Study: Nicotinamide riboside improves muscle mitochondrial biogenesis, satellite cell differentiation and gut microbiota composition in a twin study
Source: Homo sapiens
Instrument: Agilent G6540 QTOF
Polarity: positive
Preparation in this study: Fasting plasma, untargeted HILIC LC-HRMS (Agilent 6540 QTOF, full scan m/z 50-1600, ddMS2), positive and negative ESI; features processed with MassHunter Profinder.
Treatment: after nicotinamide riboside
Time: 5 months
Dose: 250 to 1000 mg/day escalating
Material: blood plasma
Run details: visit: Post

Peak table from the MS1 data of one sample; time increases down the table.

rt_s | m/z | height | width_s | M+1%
34 | 1056.523 | 1.3e3 | 6 | -
34 | 240.196 | 1.0e3 | 4 | -
34 | 170.118 | 1.0e3 | 8 | -
34 | 912.457 | 1.0e3 | 6 | -
34 | 239.080 | 9.9e2 | 6 | -
34 | 854.434 | 9.5e2 | 4 | -
34 | 128.108 | 9.1e2 | 6 | -
34 | 955.476 | 8.9e2 | 4 | -
34 | 1156.572 | 8.8e2 | 4 | 63
34 | 608.303 | 8.4e2 | 4 | -
34 | 804.417 | 6.8e2 | 4 | -
34 | 742.390 | 6.5e2 | 4 | -
34 | 842.415 | 1.3e3 | 4 | -
34 | 391.285 | 9.9e2 | 11 | -
34 | 1274.634 | 8.8e2 | 5 | -
34 | 869.435 | 7.8e2 | 5 | 76
34 | 928.467 | 7.3e2 | 4 | -
34 | 146.117 | 7.0e2 | 6 | -
34 | 326.182 | 6.1e2 | 2 | -
34 | 710.207 | 6.1e2 | 8 | -
35 | 737.360 | 1.4e3 | 2 | -
35 | 356.193 | 1.3e3 | 2 | -
35 | 372.349 | 1.3e3 | 3 | -
35 | 447.225 | 1.2e3 | 3 | -
35 | 984.494 | 1.1e3 | 5 | -
35 | 333.300 | 7.8e2 | 8 | -
35 | 868.437 | 7.5e2 | 5 | -
35 | 784.399 | 7.2e2 | 6 | -
35 | 289.293 | 6.8e2 | 7 | -
35 | 914.462 | 5.9e2 | 6 | -
35 | 1116.579 | 1.2e3 | 2 | -
35 | 168.123 | 6.9e2 | 4 | -
35 | 290.283 | 6.0e2 | 3 | -
36 | 451.426 | 1.5e3 | 4 | -
36 | 1102.539 | 8.9e2 | 4 | -
36 | 129.102 | 8.8e2 | 9 | -
36 | 331.128 | 8.2e2 | 3 | -
36 | 867.420 | 7.5e2 | 2 | -
36 | 1085.537 | 6.2e2 | 4 | 108
36 | 442.258 | 5.8e2 | 3 | -
36 | 1020.512 | 5.8e2 | 7 | 104
36 | 955.975 | 4.9e2 | 4 | -
37 | 182.190 | 1.4e3 | 2 | -
37 | 1032.519 | 1.1e3 | 2 | -
37 | 934.472 | 1.1e3 | 5 | -
37 | 442.230 | 8.2e2 | 2 | -
37 | 998.495 | 8.2e2 | 7 | 82
37 | 137.070 | 6.9e2 | 2 | -
37 | 1000.008 | 6.7e2 | 4 | -
37 | 176.143 | 6.7e2 | 6 | -
37 | 159.157 | 6.6e2 | 5 | -
37 | 152.071 | 6.4e2 | 6 | -
37 | 1057.537 | 6.0e2 | 7 | -
37 | 226.159 | 2.0e3 | 11 | -
37 | 243.133 | 1.0e3 | 2 | -
37 | 237.233 | 8.2e2 | 8 | -
37 | 992.494 | 5.5e2 | 4 | -
37 | 1188.599 | 5.3e2 | 5 | -
38 | 372.224 | 1.4e3 | 4 | -
38 | 369.347 | 1.2e3 | 2 | -
38 | 571.459 | 1.1e3 | 9 | -
38 | 114.055 | 1.0e3 | 11 | -
38 | 1064.534 | 8.7e2 | 2 | -
38 | 182.153 | 8.0e2 | 4 | -
38 | 242.222 | 7.2e2 | 5 | -
38 | 928.476 | 7.0e2 | 4 | -
38 | 145.985 | 6.7e2 | 3 | -
38 | 234.220 | 6.5e2 | 2 | -
38 | 157.133 | 6.4e2 | 3 | -
38 | 1128.557 | 6.0e2 | 4 | 102
38 | 351.328 | 5.9e2 | 9 | -
38 | 299.139 | 1.8e3 | 3 | -
38 | 587.277 | 1.4e3 | 3 | -
38 | 203.062 | 8.5e2 | 4 | -
38 | 647.235 | 8.2e2 | 4 | -
38 | 978.494 | 6.9e2 | 4 | -
38 | 123.115 | 6.6e2 | 3 | -
38 | 906.457 | 5.2e2 | 4 | -
39 | 172.134 | 1.7e3 | 3 | -
39 | 178.159 | 1.6e3 | 3 | -
39 | 243.287 | 9.1e2 | 9 | -
40 | 1258.613 | 4.8e2 | 5 | -
42 | 166.063 | 1.3e3 | 3 | -
42 | 496.339 | 1.1e3 | 4 | -
43 | 422.326 | 2.3e3 | 3 | -
43 | 690.539 | 1.7e3 | 2 | -
43 | 520.334 | 1.1e3 | 4 | -
43 | 344.228 | 7.1e2 | 4 | -
43 | 1561.138 | 1.2e3 | 4 | -
43 | 703.513 | 1.1e3 | 2 | -
43 | 89.060 | 9.7e2 | 4 | -
43 | 1586.133 | 7.0e2 | 4 | -
44 | 1368.846 | 2.4e3 | 2 | -
44 | 826.594 | 2.0e3 | 4 | 54
44 | 821.612 | 1.9e3 | 6 | -
44 | 583.253 | 1.3e3 | 2 | -
44 | 738.541 | 1.1e3 | 4 | -
44 | 300.201 | 1.0e3 | 4 | -
44 | 852.606 | 6.4e2 | 5 | -
44 | 844.523 | 4.5e2 | 11 | -
45 | 142.159 | 2.3e3 | 2 | -
45 | 128.107 | 2.2e3 | 3 | -
45 | 414.335 | 2.2e3 | 2 | -
45 | 172.133 | 2.1e3 | 2 | -
45 | 496.421 | 2.0e3 | 33 | -
45 | 206.139 | 1.9e3 | 3 | -
45 | 100.076 | 1.2e3 | 5 | -
45 | 826.657 | 5.0e2 | 6 | -
45 | 1550.129 | 2.1e3 | 2 | -
45 | 1522.084 | 1.9e3 | 3 | 74
45 | 1525.109 | 1.6e3 | 2 | -
45 | 213.099 | 1.3e3 | 7 | -
45 | 123.117 | 1.3e3 | 2 | -
45 | 354.264 | 9.4e2 | 5 | -
45 | 825.563 | 8.7e2 | 6 | -
45 | 170.154 | 8.1e2 | 4 | -
45 | 1458.082 | 7.9e2 | 3 | -
45 | 1460.093 | 6.9e2 | 2 | -
45 | 178.160 | 6.0e2 | 12 | -
45 | 207.159 | 5.8e2 | 5 | -
46 | 702.538 | 1.8e3 | 4 | -
46 | 300.290 | 1.5e3 | 2 | -
46 | 1498.085 | 1.1e3 | 4 | 83
46 | 283.190 | 9.1e2 | 4 | -
46 | 412.308 | 9.0e2 | 5 | -
46 | 282.279 | 7.3e2 | 7 | -
46 | 422.335 | 6.7e2 | 3 | -
46 | 195.186 | 5.7e2 | 6 | -
46 | 365.344 | 5.6e2 | 4 | -
46 | 846.538 | 5.4e2 | 11 | -
46 | 157.136 | 5.3e2 | 4 | -
46 | 150.128 | 9.1e2 | 12 | -
46 | 739.512 | 8.6e2 | 4 | -
46 | 208.169 | 4.2e2 | 9 | -
47 | 192.139 | 2.1e3 | 6 | -
47 | 378.326 | 6.6e2 | 12 | -
47 | 688.521 | 6.2e2 | 21 | -
48 | 664.457 | 1.6e3 | 18 | -
48 | 139.050 | 1.4e3 | 2 | -
48 | 824.643 | 9.1e2 | 4 | -
48 | 115.094 | 8.6e2 | 6 | -
48 | 820.523 | 8.6e2 | 10 | 68
48 | 565.567 | 7.2e2 | 20 | -
48 | 272.259 | 7.0e2 | 6 | -
48 | 144.103 | 5.7e2 | 9 | -
48 | 319.284 | 4.2e2 | 7 | -
48 | 749.532 | 1.7e3 | 2 | -
48 | 332.262 | 1.0e3 | 3 | -
48 | 322.286 | 8.9e2 | 12 | -
48 | 601.472 | 6.1e2 | 11 | -
48 | 164.074 | 4.9e2 | 5 | -
49 | 364.247 | 1.2e3 | 4 | -
49 | 453.397 | 8.2e2 | 15 | -
49 | 180.140 | 7.9e2 | 4 | -
49 | 168.066 | 6.4e2 | 7 | -
49 | 351.329 | 6.1e2 | 17 | -
49 | 257.176 | 2.1e3 | 4 | -
49 | 665.460 | 8.5e2 | 13 | -
49 | 425.370 | 7.6e2 | 2 | -
49 | 237.232 | 6.0e2 | 19 | -
49 | 127.087 | 4.8e2 | 3 | -
50 | 532.439 | 1.8e3 | 18 | -
50 | 540.447 | 1.6e3 | 45 | -
50 | 527.435 | 1.2e3 | 28 | -
50 | 128.071 | 8.2e2 | 3 | -
50 | 716.347 | 7.9e2 | 2 | -
50 | 633.255 | 7.9e2 | 6 | -
50 | 470.387 | 6.8e2 | 3 | -
50 | 729.558 | 6.3e2 | 3 | -
50 | 207.157 | 5.4e2 | 5 | -
50 | 672.525 | 4.9e2 | 7 | -
51 | 490.353 | 2.2e3 | 4 | 34
51 | 682.365 | 1.4e3 | 4 | 41
51 | 384.274 | 8.8e2 | 7 | -
51 | 658.513 | 7.5e2 | 6 | -
51 | 195.149 | 6.6e2 | 7 | -
51 | 707.486 | 5.9e2 | 13 | -
51 | 738.512 | 5.9e2 | 3 | -
51 | 144.138 | 5.5e2 | 6 | -
51 | 249.134 | 1.4e3 | 2 | -
51 | 399.357 | 1.1e3 | 2 | -
51 | 381.344 | 4.6e2 | 4 | -
51 | 325.202 | 4.5e2 | 4 | -
52 | 223.118 | 2.3e3 | 2 | -
52 | 183.113 | 2.2e3 | 3 | -
52 | 172.134 | 2.0e3 | 3 | -
52 | 304.233 | 1.7e3 | 3 | -
52 | 244.191 | 1.6e3 | 17 | -
52 | 384.277 | 1.0e3 | 4 | -
52 | 466.352 | 8.5e2 | 4 | -
52 | 428.380 | 6.3e2 | 23 | -
52 | 372.275 | 5.7e2 | 17 | -
52 | 708.499 | 5.2e2 | 5 | -
52 | 283.179 | 5.1e2 | 4 | -
52 | 440.382 | 4.7e2 | 12 | -
52 | 123.055 | 4.5e2 | 3 | -
52 | 392.287 | 4.4e2 | 6 | -
52 | 288.290 | 1.7e3 | 11 | -
52 | 138.092 | 1.7e3 | 4 | -
52 | 255.160 | 9.4e2 | 4 | -
52 | 516.416 | 7.9e2 | 16 | -
52 | 1358.825 | 7.8e2 | 3 | 92
52 | 90.935 | 7.7e2 | 10 | -
52 | 162.127 | 7.5e2 | 15 | -
52 | 533.443 | 6.2e2 | 17 | -
52 | 230.175 | 5.1e2 | 7 | -
53 | 380.337 | 2.0e3 | 42 | 33
53 | 102.091 | 1.1e3 | 2 | -
53 | 239.149 | 9.8e2 | 20 | -
53 | 538.537 | 8.1e2 | 9 | -
53 | 462.321 | 7.8e2 | 6 | -
53 | 445.369 | 6.7e2 | 3 | -
53 | 584.260 | 6.4e2 | 17 | -
53 | 262.253 | 6.1e2 | 12 | -
53 | 210.161 | 6.0e2 | 13 | -
53 | 753.566 | 4.6e2 | 2 | -
53 | 429.343 | 4.6e2 | 4 | -
54 | 444.368 | 1.4e3 | 4 | -
54 | 227.174 | 1.3e3 | 11 | -
54 | 435.233 | 1.1e3 | 3 | -
54 | 464.337 | 8.5e2 | 2 | -
54 | 181.134 | 8.5e2 | 14 | -
54 | 356.245 | 8.2e2 | 6 | -
54 | 299.139 | 5.8e2 | 6 | -
54 | 257.222 | 5.7e2 | 16 | -
54 | 458.346 | 5.3e2 | 4 | -
54 | 336.217 | 2.2e3 | 3 | -
54 | 439.382 | 1.5e3 | 20 | -
54 | 311.314 | 1.3e3 | 19 | -
54 | 395.357 | 1.2e3 | 42 | -
54 | 114.055 | 1.1e3 | 21 | -
54 | 285.190 | 1.1e3 | 2 | -
54 | 826.684 | 9.7e2 | 5 | -
54 | 243.134 | 9.7e2 | 14 | -
54 | 359.265 | 7.8e2 | 4 | -
54 | 229.198 | 7.0e2 | 13 | -
54 | 243.207 | 5.7e2 | 16 | -
54 | 707.494 | 5.1e2 | 8 | -
54 | 566.572 | 4.2e2 | 11 | -
55 | 833.649 | 2.0e3 | 5 | -
55 | 803.607 | 1.9e3 | 5 | 57
55 | 371.326 | 1.8e3 | 4 | -
55 | 456.332 | 1.7e3 | 4 | -
55 | 440.337 | 1.7e3 | 2 | -
55 | 167.057 | 1.5e3 | 4 | -
55 | 139.123 | 1.5e3 | 9 | -
55 | 537.535 | 1.2e3 | 15 | -
55 | 129.102 | 9.6e2 | 7 | -
55 | 849.626 | 9.3e2 | 5 | 55
55 | 738.356 | 8.9e2 | 5 | 42
55 | 831.638 | 8.4e2 | 5 | -
55 | 320.169 | 5.5e2 | 7 | -
55 | 139.050 | 4.6e2 | 8 | -
55 | 309.298 | 4.2e2 | 6 | -
56 | 923.012 | 1.8e3 | 18 | -
56 | 795.618 | 1.0e3 | 4 | -
56 | 172.097 | 8.3e2 | 9 | -
56 | 125.090 | 6.1e2 | 15 | -
56 | 234.221 | 6.1e2 | 19 | -
56 | 171.149 | 5.4e2 | 7 | -
56 | 137.114 | 5.2e2 | 7 | -
56 | 214.181 | 4.9e2 | 9 | -
56 | 136.050 | 4.3e2 | 9 | -
56 | 707.595 | 1.8e3 | 6 | -
56 | 145.098 | 1.6e3 | 2 | -
56 | 773.648 | 1.5e3 | 6 | -
56 | 453.345 | 1.1e3 | 4 | -
56 | 428.337 | 1.1e3 | 15 | -
56 | 251.129 | 1.1e3 | 2 | -
56 | 835.662 | 8.9e2 | 5 | 63
56 | 793.599 | 6.6e2 | 5 | -
56 | 438.324 | 5.5e2 | 6 | -
56 | 182.984 | 5.4e2 | 2 | -
56 | 786.203 | 4.7e2 | 5 | -
56 | 334.308 | 4.0e2 | 7 | -
57 | 172.133 | 2.2e3 | 4 | -
57 | 779.604 | 1.7e3 | 7 | -
57 | 466.247 | 1.4e3 | 4 | 34
57 | 229.143 | 1.2e3 | 3 | -
57 | 827.675 | 1.2e3 | 6 | -
57 | 825.680 | 1.1e3 | 7 | -
57 | 340.352 | 6.3e2 | 25 | -
57 | 242.221 | 6.2e2 | 13 | -
57 | 801.673 | 1.3e3 | 5 | 38
57 | 490.229 | 8.9e2 | 4 | -
57 | 156.112 | 7.7e2 | 16 | -
57 | 381.341 | 6.2e2 | 5 | -
57 | 239.081 | 5.5e2 | 4 | -
57 | 430.317 | 5.1e2 | 4 | -
57 | 402.322 | 4.9e2 | 2 | -
58 | 342.186 | 2.2e3 | 4 | 38
58 | 745.617 | 2.1e3 | 6 | 52
58 | 384.347 | 2.1e3 | 15 | -
58 | 308.294 | 1.6e3 | 35 | -
58 | 451.165 | 9.2e2 | 4 | -
58 | 312.156 | 9.0e2 | 11 | -
58 | 143.117 | 8.5e2 | 10 | -
58 | 316.322 | 8.1e2 | 4 | -
58 | 741.589 | 7.4e2 | 4 | -
58 | 117.109 | 7.2e2 | 2 | -
58 | 251.186 | 6.3e2 | 12 | -
58 | 774.654 | 6.3e2 | 4 | -
58 | 193.143 | 6.0e2 | 6 | -
58 | 450.321 | 5.6e2 | 2 | -
58 | 679.564 | 4.2e2 | 7 | -
59 | 743.604 | 2.2e3 | 6 | 75
59 | 751.572 | 1.9e3 | 5 | 65
59 | 105.954 | 1.7e3 | 18 | -
59 | 226.181 | 1.1e3 | 4 | -
59 | 333.300 | 9.7e2 | 11 | -
59 | 378.329 | 7.6e2 | 7 | -
59 | 223.217 | 5.3e2 | 10 | -
59 | 710.206 | 4.9e2 | 18 | -
59 | 753.589 | 2.0e3 | 6 | 51
59 | 767.550 | 9.1e2 | 4 | -
59 | 266.222 | 8.9e2 | 15 | -
59 | 285.299 | 8.8e2 | 26 | -
59 | 356.239 | 7.9e2 | 4 | -
59 | 142.097 | 7.1e2 | 7 | -
59 | 346.131 | 5.5e2 | 11 | -
60 | 410.290 | 1.6e3 | 4 | -
60 | 678.564 | 1.5e3 | 6 | -
60 | 649.529 | 9.0e2 | 4 | -
60 | 713.558 | 8.4e2 | 5 | 45
60 | 411.294 | 7.2e2 | 4 | -
60 | 168.124 | 7.1e2 | 4 | -
60 | 522.378 | 1.7e3 | 3 | 39
60 | 336.320 | 1.3e3 | 20 | -
60 | 828.435 | 7.0e2 | 9 | -
60 | 240.232 | 6.5e2 | 4 | -
60 | 100.112 | 5.1e2 | 3 | -
61 | 144.138 | 2.2e3 | 3 | -
61 | 723.541 | 2.1e3 | 7 | 39
61 | 245.096 | 1.5e3 | 2 | -
61 | 792.460 | 7.0e2 | 7 | -
61 | 590.455 | 6.7e2 | 4 | -
61 | 1409.152 | 4.6e2 | 4 | -
61 | 262.252 | 4.2e2 | 4 | -
61 | 1428.116 | 3.8e2 | 3 | -
62 | 226.159 | 1.4e3 | 31 | -
62 | 1432.157 | 1.2e3 | 4 | 88
62 | 739.516 | 1.2e3 | 7 | 54
62 | 308.186 | 9.7e2 | 5 | -
62 | 1461.139 | 8.9e2 | 5 | 82
62 | 802.491 | 8.7e2 | 7 | 61
62 | 1430.139 | 8.2e2 | 4 | 76
62 | 173.164 | 8.0e2 | 4 | -
62 | 1487.152 | 6.7e2 | 5 | 71
62 | 1402.108 | 1.1e3 | 5 | 89
62 | 219.988 | 4.4e2 | 5 | -
62 | 1391.111 | 4.2e2 | 4 | -
63 | 227.128 | 1.1e3 | 4 | -
63 | 730.538 | 8.7e2 | 6 | -
63 | 779.536 | 7.9e2 | 4 | -
63 | 1392.124 | 7.5e2 | 4 | 91
63 | 363.310 | 7.1e2 | 27 | -
63 | 374.287 | 5.6e2 | 5 | -
63 | 730.031 | 4.1e2 | 3 | -
63 | 1378.111 | 2.0e3 | 4 | 65
63 | 707.492 | 7.9e2 | 7 | 58
63 | 1459.125 | 6.0e2 | 4 | 75
63 | 793.466 | 5.2e2 | 9 | 68
63 | 754.531 | 4.7e2 | 8 | -
63 | 1485.136 | 4.1e2 | 5 | -
64 | 418.206 | 2.1e3 | 3 | -
64 | 1376.093 | 1.4e3 | 3 | 91
64 | 356.192 | 8.3e2 | 2 | -
64 | 1390.108 | 5.6e2 | 4 | -
64 | 394.208 | 4.6e2 | 4 | -
64 | 746.557 | 4.2e2 | 2 | -
65 | 803.663 | 7.0e2 | 4 | -
65 | 391.342 | 6.6e2 | 62 | -
65 | 440.384 | 6.2e2 | 6 | -
65 | 408.326 | 5.9e2 | 6 | -
65 | 740.524 | 5.2e2 | 6 | -
65 | 383.262 | 4.7e2 | 4 | -
65 | 342.268 | 4.4e2 | 5 | -
65 | 273.216 | 4.4e2 | 4 | -
65 | 131.064 | 1.6e3 | 4 | -
65 | 248.168 | 1.2e3 | 3 | -
65 | 713.498 | 9.9e2 | 5 | -
65 | 695.514 | 7.4e2 | 4 | -
65 | 829.678 | 6.1e2 | 7 | 66
65 | 122.053 | 4.4e2 | 5 | -
66 | 697.525 | 1.7e3 | 5 | 37
66 | 382.261 | 9.6e2 | 5 | -
66 | 659.509 | 8.2e2 | 9 | 52
66 | 333.300 | 7.3e2 | 19 | -
66 | 1350.077 | 5.9e2 | 4 | 82
66 | 213.196 | 5.6e2 | 20 | -
66 | 208.135 | 4.9e2 | 5 | -
66 | 562.423 | 4.7e2 | 5 | -
66 | 498.402 | 4.4e2 | 8 | -
66 | 366.372 | 4.2e2 | 3 | -
66 | 157.170 | 4.1e2 | 13 | -
66 | 764.433 | 4.1e2 | 4 | -
67 | 199.083 | 8.2e2 | 4 | -
67 | 377.190 | 7.3e2 | 3 | -
67 | 557.445 | 6.1e2 | 68 | -
67 | 672.524 | 6.1e2 | 22 | -
